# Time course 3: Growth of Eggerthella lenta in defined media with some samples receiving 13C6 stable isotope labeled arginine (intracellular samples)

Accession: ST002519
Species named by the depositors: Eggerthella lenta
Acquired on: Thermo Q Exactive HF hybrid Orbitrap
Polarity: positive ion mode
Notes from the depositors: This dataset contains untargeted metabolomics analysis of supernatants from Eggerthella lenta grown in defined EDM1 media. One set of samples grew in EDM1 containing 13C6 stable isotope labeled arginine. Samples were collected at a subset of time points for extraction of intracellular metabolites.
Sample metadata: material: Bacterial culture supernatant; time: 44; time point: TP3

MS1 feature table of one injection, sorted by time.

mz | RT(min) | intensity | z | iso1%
228.0082 | 2.87 | 4.6e4 | - | -
210.1849 | 2.87 | 4.5e4 | - | -
99.9691 | 2.87 | 4.5e4 | - | -
154.9671 | 2.87 | 4.1e4 | - | -
136.1123 | 2.88 | 1.1e5 | - | -
198.1960 | 2.88 | 8.5e4 | - | -
465.2860 | 2.88 | 5.8e4 | - | -
92.0370 | 2.89 | 5.6e5 | - | -
196.1806 | 2.89 | 2.1e5 | - | -
141.9535 | 2.91 | 1.8e5 | - | -
212.1649 | 2.91 | 5.4e4 | - | -
258.8860 | 2.91 | 4.9e4 | - | -
309.8954 | 2.91 | 3.7e4 | - | -
218.2119 | 2.92 | 1.5e5 | - | -
144.9626 | 2.92 | 5.3e4 | - | -
181.0150 | 2.92 | 4.1e4 | - | -
180.1383 | 2.93 | 5.9e4 | - | -
196.2181 | 2.93 | 5.6e4 | - | -
214.0604 | 2.94 | 6.6e4 | - | -
214.0673 | 2.95 | 1.8e5 | - | -
97.9652 | 2.95 | 4.4e4 | - | -
487.2991 | 2.95 | 3.9e4 | - | -
74.1080 | 2.95 | 7.7e4 | - | -
196.2208 | 2.95 | 7.5e4 | - | -
176.9598 | 2.95 | 3.9e4 | - | -
213.9742 | 2.95 | 3.6e4 | - | -
198.1769 | 2.96 | 2.5e5 | - | -
366.7983 | 2.96 | 5.1e4 | - | -
214.1466 | 2.97 | 2.6e5 | - | -
142.0039 | 2.97 | 1.7e5 | - | -
196.1560 | 2.97 | 1.0e5 | - | -
144.9768 | 2.97 | 8.1e4 | - | -
156.1385 | 2.97 | 4.8e4 | - | -
246.2428 | 2.98 | 4.9e4 | - | -
77.0390 | 2.99 | 6.1e5 | - | -
214.1123 | 2.99 | 2.0e5 | - | -
74.0849 | 2.99 | 7.4e4 | - | -
196.1887 | 2.99 | 5.9e4 | - | -
214.2042 | 2.99 | 4.8e4 | - | -
178.0354 | 2.99 | 4.2e4 | - | -
